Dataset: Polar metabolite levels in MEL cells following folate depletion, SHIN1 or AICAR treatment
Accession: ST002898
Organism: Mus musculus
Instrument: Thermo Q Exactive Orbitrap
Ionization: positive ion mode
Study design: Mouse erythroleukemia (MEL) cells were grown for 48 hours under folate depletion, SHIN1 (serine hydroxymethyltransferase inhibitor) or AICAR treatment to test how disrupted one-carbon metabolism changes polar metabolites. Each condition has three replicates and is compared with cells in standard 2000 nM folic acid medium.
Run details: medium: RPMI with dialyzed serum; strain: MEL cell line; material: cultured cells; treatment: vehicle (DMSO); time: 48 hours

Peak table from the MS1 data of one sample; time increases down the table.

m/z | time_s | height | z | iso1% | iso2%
441.121 | 509 | 2.6e5 | - | - | -
239.066 | 509 | 2.6e5 | - | - | -
84.044 | 509 | 2.4e5 | - | - | -
362.072 | 509 | 2.4e5 | - | - | -
304.114 | 510 | 5.9e5 | - | - | -
471.127 | 510 | 4.0e5 | - | - | -
382.115 | 510 | 3.8e5 | - | - | -
338.108 | 510 | 3.2e5 | - | - | -
318.027 | 510 | 3.1e5 | - | - | -
302.098 | 510 | 2.3e5 | - | - | -
495.140 | 511 | 1.7e6 | 1 | 23 | -
156.029 | 511 | 1.3e6 | - | - | -
319.023 | 511 | 1.3e6 | 1 | 10 | -
574.096 | 511 | 1.3e6 | 1 | 21 | -
302.053 | 511 | 1.2e6 | - | - | -
190.071 | 511 | 9.6e5 | - | - | -
325.031 | 511 | 6.6e5 | - | - | -
208.082 | 511 | 6.2e5 | - | - | -
194.066 | 511 | 4.7e5 | - | - | -
181.009 | 511 | 4.5e5 | - | - | -
319.077 | 511 | 3.9e5 | - | - | -
132.102 | 511 | 3.7e5 | - | - | -
271.093 | 511 | 3.6e5 | - | - | -
250.056 | 511 | 3.5e5 | - | - | -
174.088 | 511 | 3.1e5 | - | - | -
400.126 | 511 | 3.0e5 | - | - | -
392.119 | 511 | 2.9e5 | - | - | -
446.077 | 511 | 2.6e5 | - | - | -
272.088 | 511 | 2.6e5 | - | - | -
222.998 | 511 | 2.5e5 | - | - | -
290.099 | 511 | 2.5e5 | - | - | -
125.035 | 511 | 2.3e5 | - | - | -
201.016 | 513 | 1.2e6 | - | - | -
192.087 | 513 | 1.2e6 | - | - | -
215.067 | 513 | 8.2e5 | - | - | -
200.017 | 513 | 8.1e5 | - | - | -
157.061 | 513 | 7.5e5 | - | - | -
219.108 | 513 | 3.3e5 | - | - | -
273.022 | 513 | 2.9e5 | - | - | -
224.077 | 513 | 2.8e5 | - | - | -
